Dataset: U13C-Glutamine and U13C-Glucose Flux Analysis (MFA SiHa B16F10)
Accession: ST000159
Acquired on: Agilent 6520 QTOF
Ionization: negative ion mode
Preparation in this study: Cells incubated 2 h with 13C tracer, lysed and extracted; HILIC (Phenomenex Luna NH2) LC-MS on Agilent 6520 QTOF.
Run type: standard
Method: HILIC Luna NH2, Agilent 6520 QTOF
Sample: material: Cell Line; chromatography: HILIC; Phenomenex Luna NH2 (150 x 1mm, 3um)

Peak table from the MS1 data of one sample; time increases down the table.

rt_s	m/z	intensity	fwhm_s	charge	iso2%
667	327.021	8.1e2	26	-	-
669	208.070	1.4e3	69	-	-
670	253.020	1.4e3	43	-	-
670	202.052	7.9e2	32	-	-
671	274.053	1.4e3	72	-	-
671	177.038	1.2e3	9	-	-
671	233.048	1.1e3	14	-	-
673	227.199	9.5e2	8	-	-
673	121.029	9.3e2	11	-	-
674	274.050	1.3e3	8	-	-
675	285.046	8.3e2	11	-	-
676	233.924	1.1e3	50	-	-
676	263.007	8.4e2	29	-	-
677	304.061	1.2e3	18	-	-
677	120.040	1.0e3	16	-	-
677	188.941	8.1e2	8	-	-
678	210.929	9.7e2	31	-	-
678	196.990	8.5e2	30	-	-
678	241.071	8.3e2	17	-	-
679	345.094	1.2e3	36	-	-
679	447.267	8.2e2	28	-	-
681	318.148	1.1e3	67	-	-
681	165.037	8.8e2	14	-	-
682	406.160	1.2e3	11	-	-
683	122.969	1.6e3	9	-	-
684	433.287	8.1e2	7	-	-
685	209.067	1.1e3	28	-	-
685	392.293	8.4e2	13	-	-
685	334.142	7.9e2	20	-	-
686	146.027	1.4e3	141	-	-
686	235.180	1.3e3	52	-	-
686	61.989	9.7e2	38	-	-
686	331.100	7.8e2	28	-	-
687	146.987	8.3e2	22	-	-
688	274.055	1.3e3	11	-	-
688	223.042	1.2e3	11	-	-
689	304.064	9.3e2	21	-	-
690	257.043	1.0e3	12	-	-
690	304.060	1.0e3	23	-	-
690	285.047	8.3e2	8	-	-
690	158.947	8.3e2	6	-	-
690	318.148	7.7e2	28	-	-
691	292.889	9.0e2	8	-	-
691	250.069	7.7e2	9	-	-
692	447.276	8.8e2	10	-	-
692	201.026	8.3e2	41	-	-
693	249.032	2.0e3	8	-	-
693	164.970	1.0e3	9	-	-
694	174.059	1.6e3	111	-	-
694	276.939	1.0e3	14	-	-
695	289.067	1.2e3	12	-	-
695	286.909	8.1e2	11	-	-
696	212.957	1.0e3	26	-	-
697	165.041	1.1e3	22	-	-
698	253.018	9.9e2	13	-	-
698	274.057	9.5e2	24	-	-
699	233.046	1.6e3	61	-	-
699	174.958	1.5e3	12	-	-
699	465.164	1.0e3	5	-	-
699	245.042	9.4e2	28	-	-
699	599.233	8.0e2	39	-	-
700	165.037	1.1e3	36	-	-
700	124.965	7.7e2	7	-	-
701	443.132	1.3e3	43	-	-
701	235.182	1.1e3	7	-	-
703	209.065	9.5e2	14	-	-
704	263.011	9.8e2	17	-	-
704	400.869	9.0e2	12	-	-
705	158.952	7.9e2	14	-	-
706	231.005	1.2e3	24	-	-
706	208.068	1.0e3	11	-	-
706	253.021	8.9e2	26	-	-
707	143.107	1.3e3	94	-	-
708	400.865	1.3e3	5	-	-
708	292.892	8.4e2	27	-	-
709	270.994	7.9e2	16	-	-
710	283.264	2.1e3	68	1	-
710	271.096	2.1e3	11	-	-
710	183.001	1.1e3	20	-	-
710	152.936	8.8e2	57	-	-
711	1030.013	1.9e3	6	1	-
711	336.961	1.3e3	59	-	-
711	1033.987	1.2e3	4	-	-
711	606.001	1.1e3	8	-	-
711	237.091	1.1e3	4	-	-
711	1015.987	1.0e3	7	-	-
712	289.067	1.4e3	17	-	-
712	178.975	1.2e3	26	-	-
712	241.218	7.6e2	51	-	-
714	176.928	1.7e3	127	-	-
714	141.124	1.3e3	16	-	-
714	465.158	8.9e2	8	-	-
714	211.077	8.7e2	6	-	-
715	127.001	7.8e2	9	-	-
716	336.905	1.3e3	64	-	-
716	171.140	8.8e2	9	-	-
716	318.920	8.5e2	36	-	-
717	198.910	8.3e2	47	-	-
718	440.870	9.1e2	20	-	-
718	209.066	8.7e2	37	-	-
